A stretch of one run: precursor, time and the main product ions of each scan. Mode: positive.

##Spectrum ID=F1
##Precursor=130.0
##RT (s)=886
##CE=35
# m/z,Int.
83.8,26
129.8,100

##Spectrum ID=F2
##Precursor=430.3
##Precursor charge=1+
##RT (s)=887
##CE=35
# m/z,Int.
250.1,27
268.1,100
412.1,6

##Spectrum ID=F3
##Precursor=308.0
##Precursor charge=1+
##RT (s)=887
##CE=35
# m/z,Int.
201.9,13
208.9,4
243.9,44
245.0,6
262.1,6
265.8,38
279.9,77
290.0,14
291.0,32
307.9,100

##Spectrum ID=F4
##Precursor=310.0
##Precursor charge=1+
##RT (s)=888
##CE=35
# m/z,Int.
203.8,10
243.9,13
245.1,6
246.0,32
267.9,36
281.9,94
292.0,6
310.0,100

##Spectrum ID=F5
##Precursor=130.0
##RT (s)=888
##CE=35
# m/z,Int.
83.8,28
111.9,1
129.9,100

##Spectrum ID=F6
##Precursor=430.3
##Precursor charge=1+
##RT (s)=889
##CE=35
# m/z,Int.
250.1,25
268.1,100
412.1,5

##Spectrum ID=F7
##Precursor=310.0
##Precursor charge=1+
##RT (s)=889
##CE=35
# m/z,Int.
114.0,4
203.9,9
243.9,15
245.9,32
246.9,4
267.9,37
281.9,94
292.0,8
309.9,100

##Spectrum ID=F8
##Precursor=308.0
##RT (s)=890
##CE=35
# m/z,Int.
201.9,11
243.9,50
245.0,8
265.9,38
279.9,97
290.0,9
291.1,27
307.9,100

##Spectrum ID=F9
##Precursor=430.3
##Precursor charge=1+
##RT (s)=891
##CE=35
# m/z,Int.
250.2,23
268.1,100
412.1,5

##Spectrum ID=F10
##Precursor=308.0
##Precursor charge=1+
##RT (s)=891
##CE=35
# m/z,Int.
201.9,16
243.9,54
245.0,6
265.8,36
279.9,100
290.1,8
291.0,16
307.8,91

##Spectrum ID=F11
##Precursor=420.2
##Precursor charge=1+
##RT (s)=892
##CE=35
# m/z,Int.
258.1,100

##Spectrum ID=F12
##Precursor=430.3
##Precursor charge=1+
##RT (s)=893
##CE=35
# m/z,Int.
250.1,21
268.1,100
412.2,4

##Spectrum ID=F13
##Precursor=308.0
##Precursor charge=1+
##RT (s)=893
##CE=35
# m/z,Int.
201.8,15
209.0,3
243.9,47
245.1,7
265.8,35
279.9,76
290.1,10
291.1,9
307.9,100

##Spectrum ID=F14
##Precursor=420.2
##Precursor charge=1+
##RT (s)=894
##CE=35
# m/z,Int.
258.1,100

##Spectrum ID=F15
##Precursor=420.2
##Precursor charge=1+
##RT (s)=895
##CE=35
# m/z,Int.
258.1,100

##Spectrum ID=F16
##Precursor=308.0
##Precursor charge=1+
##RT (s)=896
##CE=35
# m/z,Int.
201.9,11
243.9,53
245.1,5
265.8,40
279.9,88
290.0,10
291.0,5
307.9,100

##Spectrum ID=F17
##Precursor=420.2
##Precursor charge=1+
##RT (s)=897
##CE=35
# m/z,Int.
258.1,100

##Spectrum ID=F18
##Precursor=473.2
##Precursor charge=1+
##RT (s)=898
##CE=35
# m/z,Int.
207.0,20
224.9,100
410.9,4
415.0,7
455.0,20

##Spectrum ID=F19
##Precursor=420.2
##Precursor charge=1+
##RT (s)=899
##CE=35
# m/z,Int.
258.1,100

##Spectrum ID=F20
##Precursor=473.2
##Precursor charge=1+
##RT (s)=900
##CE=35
# m/z,Int.
207.0,24
225.0,100
415.0,7
436.9,7
455.1,16

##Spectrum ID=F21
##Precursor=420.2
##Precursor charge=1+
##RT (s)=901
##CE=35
# m/z,Int.
258.0,100

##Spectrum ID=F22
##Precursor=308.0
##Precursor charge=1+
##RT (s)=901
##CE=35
# m/z,Int.
202.0,10
208.1,4
243.9,56
245.0,8
265.8,37
279.9,92
290.1,7
307.9,100

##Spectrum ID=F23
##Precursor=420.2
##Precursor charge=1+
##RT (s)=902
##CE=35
# m/z,Int.
258.0,100

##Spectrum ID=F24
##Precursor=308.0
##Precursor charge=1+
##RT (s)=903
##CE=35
# m/z,Int.
201.8,12
209.0,4
243.9,49
245.0,6
265.8,39
280.0,76
290.0,6
291.0,4
307.9,100

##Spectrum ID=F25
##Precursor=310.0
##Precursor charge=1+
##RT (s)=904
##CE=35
# m/z,Int.
114.0,5
203.9,5
244.0,13
245.9,32
267.8,36
281.9,96
291.9,6
310.0,100

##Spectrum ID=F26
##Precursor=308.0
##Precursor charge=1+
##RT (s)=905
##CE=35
# m/z,Int.
201.9,15
208.9,4
243.9,49
245.0,8
265.8,42
279.9,95
290.1,7
307.9,100

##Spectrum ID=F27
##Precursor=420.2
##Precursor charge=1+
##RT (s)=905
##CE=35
# m/z,Int.
258.0,100

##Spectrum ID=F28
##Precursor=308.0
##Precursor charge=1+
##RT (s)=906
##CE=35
# m/z,Int.
201.9,13
209.0,4
243.9,47
244.9,6
265.9,33
280.0,83
290.1,9
307.9,100

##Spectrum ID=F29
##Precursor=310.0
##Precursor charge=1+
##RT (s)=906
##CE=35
# m/z,Int.
113.9,4
201.9,4
203.9,7
243.9,19
245.2,5
245.9,36
267.8,39
281.8,98
292.1,5
309.9,100

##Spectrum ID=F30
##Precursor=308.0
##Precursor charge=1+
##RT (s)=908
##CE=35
# m/z,Int.
201.9,13
244.0,50
245.0,7
265.8,31
279.9,86
290.0,7
290.9,4
307.9,100

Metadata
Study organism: Solanum lycopersicum
Instrument: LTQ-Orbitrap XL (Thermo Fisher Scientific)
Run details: dev stage: stage 1 fruit; tissue: fruit; isolate: KTP001
Project: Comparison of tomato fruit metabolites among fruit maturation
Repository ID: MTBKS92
